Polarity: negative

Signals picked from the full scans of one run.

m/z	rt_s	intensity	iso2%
695.154	295	1.0e2	22
178.064	295	8.2e1	-
562.128	295	6.1e1	-
485.001	296	6.9e1	-
463.944	296	6.3e1	-
351.159	297	5.6e1	-
455.048	297	5.1e1	-
492.068	297	7.1e2	13
577.161	297	1.5e2	-
653.178	298	1.2e2	-
533.170	298	7.8e1	-
717.086	298	7.0e1	-
164.046	299	6.9e2	-
517.143	299	1.2e2	-
526.007	299	6.9e1	-
340.080	299	6.6e1	-
134.020	299	5.6e1	-
819.243	299	2.0e2	13
701.121	299	1.7e2	-
401.132	299	9.9e1	-
420.990	299	6.7e1	-
338.066	299	5.2e1	-
494.085	302	2.5e2	16
519.188	303	9.3e1	-
357.138	304	1.9e2	-
753.236	304	5.1e1	-
389.131	306	6.8e1	-
207.032	306	9.8e1	-
133.018	307	5.8e1	-
514.124	308	1.0e2	-
415.198	308	1.1e2	-
450.092	311	2.4e2	-
501.166	316	7.9e1	-
462.074	317	3.9e3	-
463.094	317	1.3e3	-
464.089	317	1.2e3	-
465.101	317	2.5e2	-
561.015	317	1.8e2	-
478.089	318	1.2e3	18
419.141	319	6.1e1	-
223.069	319	5.7e1	-
821.339	321	1.0e2	23
439.160	321	6.7e1	-
821.329	321	1.0e2	23
235.101	321	7.2e1	-
837.328	322	8.3e1	-
677.143	325	5.9e1	-
691.100	326	1.2e2	-
690.098	326	8.8e1	-
500.163	326	6.4e1	-
591.171	326	2.6e3	9
736.100	326	1.4e2	-
508.098	333	8.9e1	-
225.116	340	6.3e1	-
508.103	342	9.2e1	-
492.100	342	5.9e1	-
543.178	342	5.7e1	-
775.328	343	7.2e1	-
591.171	345	2.6e3	8
736.101	345	2.0e2	14
367.109	345	1.3e2	-
693.116	345	4.8e1	-
223.065	346	1.2e2	-
691.109	346	9.3e1	-
594.174	346	5.5e1	-
737.094	348	5.1e1	-
464.111	351	2.9e2	13
519.330	355	6.0e1	-
521.339	356	5.2e1	-
975.211	359	5.4e1	-
476.086	360	4.6e3	-
477.105	360	1.8e3	-
478.107	360	1.8e3	-
479.119	360	3.0e2	-
575.031	360	2.8e2	22
953.236	360	1.3e2	-
1006.152	360	7.1e1	-
529.028	360	6.4e1	-
556.071	360	7.4e1	-
955.236	360	5.5e1	-
480.112	361	1.5e2	-
547.041	361	6.1e1	-
591.028	361	5.8e1	-
492.105	361	1.5e3	18
353.106	361	4.8e1	-
495.107	362	5.5e1	-
592.182	363	1.1e2	-
116.929	366	7.2e1	-
591.177	371	3.3e2	-
519.324	378	9.6e1	-
530.094	537	1.8e2	-
530.095	552	9.4e1	-
115.921	558	5.1e1	-
115.921	607	5.3e1	-
115.922	634	5.5e1	-
265.153	682	5.6e1	-
115.922	690	6.4e1	-
265.151	701	5.5e1	-
265.153	708	4.8e1	-
311.170	748	5.2e1	-
311.173	765	6.1e1	-
485.287	781	6.6e1	-
485.290	801	6.8e1	-
134.898	848	4.9e1	-
325.189	870	6.2e1	-
325.190	885	5.4e1	-
199.857	900	5.6e1	-
405.274	911	8.8e1	-
144.924	912	5.0e1	-
395.263	913	5.6e1	-
200.860	916	6.2e1	-
117.929	919	8.0e1	-
216.857	919	5.5e1	-
405.275	923	1.1e2	-
125.931	924	5.0e1	-
200.860	925	7.0e1	-
200.858	928	8.0e1	-
200.860	932	8.5e1	-
116.926	938	3.8e2	-
117.928	940	8.4e1	-
355.159	949	5.2e1	-
355.167	949	5.8e1	-
199.854	955	1.1e2	-
467.320	957	1.6e2	-
405.274	961	1.3e2	-
134.897	967	9.7e1	-
685.511	975	4.9e1	-
684.521	975	1.3e2	-
134.895	975	6.9e1	-
101.934	976	5.1e1	-
683.515	977	2.6e2	-
573.442	980	1.4e2	-
572.439	982	3.1e2	-
423.333	986	7.3e1	-
496.323	987	7.0e1	-
523.354	992	6.8e1	-
451.326	995	9.1e2	8
713.492	995	5.4e1	-
467.353	998	6.8e1	-
199.856	1001	6.8e1	-
805.640	1001	6.0e1	-
405.280	1005	9.9e1	-
683.518	1007	5.2e1	-
437.347	1014	4.1e2	-
805.631	1015	7.6e1	-
451.334	1018	6.2e1	-
791.506	1019	7.0e2	16
679.413	1019	1.3e2	-
781.468	1019	6.1e1	-
719.447	1019	1.7e2	-
781.486	1019	7.6e1	-
113.929	1022	4.9e1	-
218.830	1023	5.7e1	-
465.339	1023	1.5e3	-
199.854	1023	1.0e2	-
234.828	1023	6.0e1	-
218.828	1023	6.0e1	-
234.824	1024	6.6e1	-
479.327	1025	2.2e2	-
697.526	1025	7.7e1	-
200.858	1026	1.2e2	-
805.631	1027	7.6e1	-
100.933	1029	2.5e2	-
481.338	1029	4.3e2	6
451.361	1031	5.6e2	-
117.926	1031	5.6e1	-
101.934	1033	5.4e1	-
669.534	1036	2.5e2	-
479.358	1036	1.3e2	-
234.822	1036	6.7e1	-
117.925	1039	6.2e1	-
485.289	1040	4.9e1	-
112.987	1041	1.3e2	-
697.525	1042	8.6e1	-
465.342	1043	9.0e1	-
200.861	1043	1.3e2	-
199.854	1044	8.1e1	-
117.924	1044	5.7e1	-
218.828	1044	4.9e1	-
134.895	1045	2.8e2	44
234.825	1045	6.5e1	-
467.326	1047	7.3e1	-
821.540	1049	4.9e1	-
819.538	1049	2.8e2	-
809.510	1049	5.0e1	-
806.635	1050	6.7e1	-
451.348	1051	4.9e1	-
465.367	1052	1.3e2	-
805.634	1052	9.6e1	-
199.856	1052	8.6e1	-
144.927	1052	5.5e1	-
200.859	1053	1.0e2	-
234.822	1053	6.3e1	-
669.504	1055	1.6e2	-
114.938	1056	7.5e1	-
123.905	1056	7.3e1	-
132.872	1056	6.3e1	-
125.903	1056	6.3e1	-
223.802	1056	5.8e1	-
212.841	1056	5.3e1	-
